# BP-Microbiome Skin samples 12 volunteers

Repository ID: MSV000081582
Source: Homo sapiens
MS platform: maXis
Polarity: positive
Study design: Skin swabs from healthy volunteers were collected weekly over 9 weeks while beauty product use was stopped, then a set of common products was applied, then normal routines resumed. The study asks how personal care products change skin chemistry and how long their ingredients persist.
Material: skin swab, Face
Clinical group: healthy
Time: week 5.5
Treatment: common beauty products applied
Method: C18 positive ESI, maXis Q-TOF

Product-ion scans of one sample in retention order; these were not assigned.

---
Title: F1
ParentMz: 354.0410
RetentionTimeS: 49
mz: [337.002, 336.966, 311.035, 293.024, 275.008, 267.046, 251.012, 228.126, 204.997, 197.077, 160.114]
intensity: [582, 418, 1000, 300, 336, 264, 600, 400, 336, 409, 327]

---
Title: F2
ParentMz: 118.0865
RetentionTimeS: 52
mz: [118.088, 98.953]
intensity: [1000, 139]

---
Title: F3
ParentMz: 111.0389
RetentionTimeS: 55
mz: [106.859, 99.123, 98.119, 96.007, 88.079]
intensity: [658, 474, 947, 973, 1000]

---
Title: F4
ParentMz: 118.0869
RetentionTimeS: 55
mz: [118.085, 99.948]
intensity: [1000, 220]

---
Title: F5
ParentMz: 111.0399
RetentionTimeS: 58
mz: [99.015, 96.012, 93.073, 91.027, 88.021, 87.007]
intensity: [1000, 346, 212, 269, 260, 414]

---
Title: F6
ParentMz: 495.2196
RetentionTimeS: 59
mz: [495.223, 451.216, 450.226, 449.213, 422.982, 409.019, 408.054, 374.992, 374.142, 362.014, 348.073, 320.887, 319.340, 310.097, 309.124, 308.108, 292.089, 290.094, 288.104, 280.119, 272.158, 270.089, 262.096, 244.084, 230.058, 228.131, 204.087, 191.037, 160.063, 160.031]
intensity: [97, 86, 237, 230, 115, 144, 223, 65, 194, 173, 130, 47, 97, 140, 234, 173, 180, 1000, 140, 187, 158, 241, 205, 353, 144, 230, 173, 180, 191, 173]

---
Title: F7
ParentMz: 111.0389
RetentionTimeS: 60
mz: [100.012, 99.015, 96.011, 88.021, 87.006, 79.019]
intensity: [791, 776, 821, 1000, 821, 940]

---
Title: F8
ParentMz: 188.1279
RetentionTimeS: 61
mz: [188.125, 177.088, 171.191, 170.119, 163.965, 161.079, 156.067, 132.900, 129.951, 126.092, 116.948, 109.960]
intensity: [1000, 384, 110, 348, 305, 287, 238, 207, 177, 226, 250, 268]

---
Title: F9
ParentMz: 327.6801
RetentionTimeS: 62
mz: [326.014, 292.001, 273.067, 268.067, 267.271, 262.099, 255.019, 246.195, 225.110, 206.137, 160.079]
intensity: [395, 287, 403, 380, 295, 349, 395, 194, 1000, 434, 434]

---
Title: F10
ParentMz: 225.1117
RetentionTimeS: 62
mz: [225.113, 214.073, 206.137, 202.976, 201.971, 197.996, 192.077, 191.178, 188.131, 184.095, 182.977, 182.013, 177.981, 177.957, 160.023, 159.969, 120.078, 114.017, 107.052, 102.066, 95.939]
intensity: [1000, 560, 486, 395, 587, 358, 550, 514, 349, 661, 119, 293, 477, 459, 330, 440, 147, 578, 514, 596, 284]

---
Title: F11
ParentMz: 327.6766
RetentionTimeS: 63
mz: [292.106, 291.220, 280.069, 266.212, 225.112, 219.103, 188.130, 183.120, 175.128, 172.862, 160.126, 122.079, 118.084]
intensity: [178, 183, 128, 301, 1000, 306, 242, 224, 146, 187, 210, 210, 274]

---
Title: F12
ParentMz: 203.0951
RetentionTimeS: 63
mz: [188.070, 179.977, 178.955, 170.116, 170.077, 169.140, 169.114, 159.966, 146.059, 141.090, 135.987, 128.949, 118.067, 113.060, 109.063, 96.134, 88.029]
intensity: [1000, 424, 352, 368, 464, 88, 384, 400, 528, 352, 480, 416, 616, 496, 336, 288, 352]

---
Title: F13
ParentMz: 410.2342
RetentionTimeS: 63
mz: [384.951, 362.132, 278.067, 228.120, 217.176, 208.143, 207.146, 206.138, 201.909, 188.133, 170.121, 165.941, 160.023, 133.061]
intensity: [80, 240, 119, 122, 89, 125, 181, 1000, 53, 243, 145, 178, 113, 101]

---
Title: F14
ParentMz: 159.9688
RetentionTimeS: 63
mz: [159.972, 141.962, 141.090, 115.981, 114.964, 114.111, 97.968, 97.064]
intensity: [1000, 178, 183, 244, 189, 361, 278, 339]

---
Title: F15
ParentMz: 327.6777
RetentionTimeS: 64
mz: [309.250, 280.102, 271.064, 262.093, 227.107, 226.110, 225.111, 188.124, 182.094, 172.938, 169.986, 107.009]
intensity: [167, 208, 179, 75, 229, 133, 1000, 171, 196, 58, 137, 175]

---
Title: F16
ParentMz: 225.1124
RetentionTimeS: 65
mz: [225.109, 209.145, 207.129, 200.967, 191.090, 188.128, 182.980, 178.039, 161.973, 160.834, 142.019, 117.978]
intensity: [1000, 323, 165, 291, 394, 378, 496, 409, 599, 47, 402, 480]

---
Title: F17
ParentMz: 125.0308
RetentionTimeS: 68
mz: [125.033, 91.025]
intensity: [1000, 567]

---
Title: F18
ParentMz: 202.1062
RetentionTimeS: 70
mz: [185.078, 183.068, 182.985, 177.978, 159.996, 159.966, 151.076, 146.049, 141.955, 114.953, 107.106, 97.972, 85.066]
intensity: [568, 692, 605, 568, 284, 445, 531, 296, 692, 667, 790, 1000, 519]

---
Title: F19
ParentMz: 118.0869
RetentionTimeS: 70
mz: [118.222, 118.086, 118.065, 116.966]
intensity: [84, 1000, 141, 141]

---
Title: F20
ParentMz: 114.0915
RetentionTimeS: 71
mz: [114.091, 82.538]
intensity: [1000, 274]

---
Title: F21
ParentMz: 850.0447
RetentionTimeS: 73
mz: [815.520, 810.022, 809.061, 808.998, 808.001, 796.309, 786.874, 769.820, 731.947, 675.990, 652.068, 621.896, 564.140, 548.936, 543.959, 525.909, 514.000, 510.015, 500.933, 473.057, 458.061, 389.434, 388.979, 319.916, 315.084, 262.965, 249.055, 100.867]
intensity: [161, 331, 73, 314, 1000, 129, 202, 411, 290, 419, 250, 161, 452, 436, 306, 637, 250, 250, 153, 266, 290, 48, 290, 226, 306, 242, 564, 48]

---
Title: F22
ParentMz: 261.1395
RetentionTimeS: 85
mz: [261.142, 245.073, 244.122, 243.126, 237.918, 224.967, 219.081, 199.117, 186.091, 172.095, 135.116, 135.082, 130.053, 87.108, 85.066]
intensity: [1000, 305, 206, 336, 321, 412, 519, 405, 229, 305, 282, 710, 534, 458, 595]

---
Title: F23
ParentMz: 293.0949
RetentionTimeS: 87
mz: [277.195, 276.127, 235.094, 233.111, 231.124, 212.096, 206.989, 169.194, 161.061, 160.060, 134.078, 134.051, 114.053]
intensity: [469, 258, 375, 422, 500, 383, 78, 352, 328, 1000, 133, 305, 477]

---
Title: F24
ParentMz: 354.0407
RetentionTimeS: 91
mz: [337.214, 337.014, 334.020, 315.031, 310.889, 298.889, 282.991, 268.054, 267.037, 237.122, 221.163, 208.769, 207.014, 181.049, 156.080, 154.005, 117.095]
intensity: [219, 630, 712, 507, 863, 343, 822, 562, 548, 233, 384, 192, 726, 603, 548, 767, 1000]

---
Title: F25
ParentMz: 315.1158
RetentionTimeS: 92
mz: [313.069, 300.152, 298.123, 297.016, 268.905, 262.927, 259.044, 255.079, 245.008, 198.022, 181.087, 177.912, 173.074, 149.838, 149.061, 141.007, 105.030]
intensity: [339, 274, 427, 395, 363, 323, 355, 323, 564, 541, 258, 371, 395, 73, 1000, 403, 444]

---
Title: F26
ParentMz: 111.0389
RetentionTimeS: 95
mz: [99.015, 97.031, 96.009]
intensity: [1000, 944, 645]

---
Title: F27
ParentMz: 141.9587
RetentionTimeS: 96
mz: [123.043, 111.011, 102.032, 97.062, 95.084]
intensity: [790, 1000, 438, 509, 947]

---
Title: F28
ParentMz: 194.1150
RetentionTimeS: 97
mz: [194.119, 191.029, 177.160, 177.120, 170.970, 158.080, 155.090, 153.944, 152.946, 149.988, 138.051, 136.072, 115.111, 107.075, 87.041]
intensity: [929, 943, 643, 600, 514, 757, 843, 800, 529, 543, 757, 900, 1000, 686, 971]

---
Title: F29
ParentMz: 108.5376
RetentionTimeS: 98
mz: [101.705, 98.514, 98.010, 97.513]
intensity: [128, 1000, 218, 410]

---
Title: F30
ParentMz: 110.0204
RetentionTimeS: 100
mz: [99.533, 98.536, 98.513, 97.839, 90.279, 87.004, 82.998]
intensity: [451, 347, 1000, 218, 249, 394, 347]

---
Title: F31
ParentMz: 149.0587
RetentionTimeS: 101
mz: [149.058, 134.012, 130.966, 113.964, 113.066, 107.046]
intensity: [1000, 282, 232, 322, 305, 311]

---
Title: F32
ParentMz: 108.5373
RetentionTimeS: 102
mz: [98.512, 98.018]
intensity: [1000, 447]

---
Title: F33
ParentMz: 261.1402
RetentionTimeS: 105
mz: [261.137, 246.145, 245.095, 244.109, 243.123, 234.037, 227.170, 227.134, 200.086, 199.114, 198.117, 183.104, 151.076, 150.059, 132.102, 125.098, 113.064, 104.044, 87.098, 84.042]
intensity: [1000, 232, 193, 319, 237, 179, 198, 266, 266, 290, 227, 314, 266, 271, 217, 184, 193, 193, 203, 275]

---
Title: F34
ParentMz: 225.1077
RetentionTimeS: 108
mz: [225.110, 203.004, 200.970, 189.116, 184.038, 183.036, 179.981, 159.968, 155.975, 141.960, 136.070, 122.906, 121.095, 111.042]
intensity: [1000, 311, 250, 415, 317, 281, 305, 317, 226, 238, 366, 317, 378, 421]

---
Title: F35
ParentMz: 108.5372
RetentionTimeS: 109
mz: [98.512, 97.517, 89.506]
intensity: [1000, 531, 188]

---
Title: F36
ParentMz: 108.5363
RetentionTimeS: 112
mz: [98.514, 97.516]
intensity: [1000, 500]

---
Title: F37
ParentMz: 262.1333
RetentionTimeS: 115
mz: [262.132, 216.064, 205.017, 203.977, 195.101, 183.142, 162.074, 119.962, 115.120]
intensity: [1000, 974, 520, 442, 649, 572, 818, 753, 740]

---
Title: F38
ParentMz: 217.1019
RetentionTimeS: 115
mz: [217.104, 201.111, 201.085, 183.105, 181.100, 176.003, 165.128, 148.086, 125.062]
intensity: [1000, 399, 216, 946, 358, 419, 399, 453, 419]

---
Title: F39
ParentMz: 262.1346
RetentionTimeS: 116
mz: [262.132, 247.191, 239.134, 239.042, 227.131, 227.092, 216.108, 211.131, 203.103, 177.917]
intensity: [843, 686, 943, 629, 686, 529, 414, 1000, 614, 871]

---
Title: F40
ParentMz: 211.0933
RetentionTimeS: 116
mz: [195.122, 192.966, 192.152, 177.115, 169.127, 169.086, 150.059, 149.082, 149.060, 143.992, 131.066, 130.966, 125.054, 113.134]
intensity: [1000, 376, 385, 547, 547, 393, 427, 171, 769, 419, 547, 410, 333, 436]
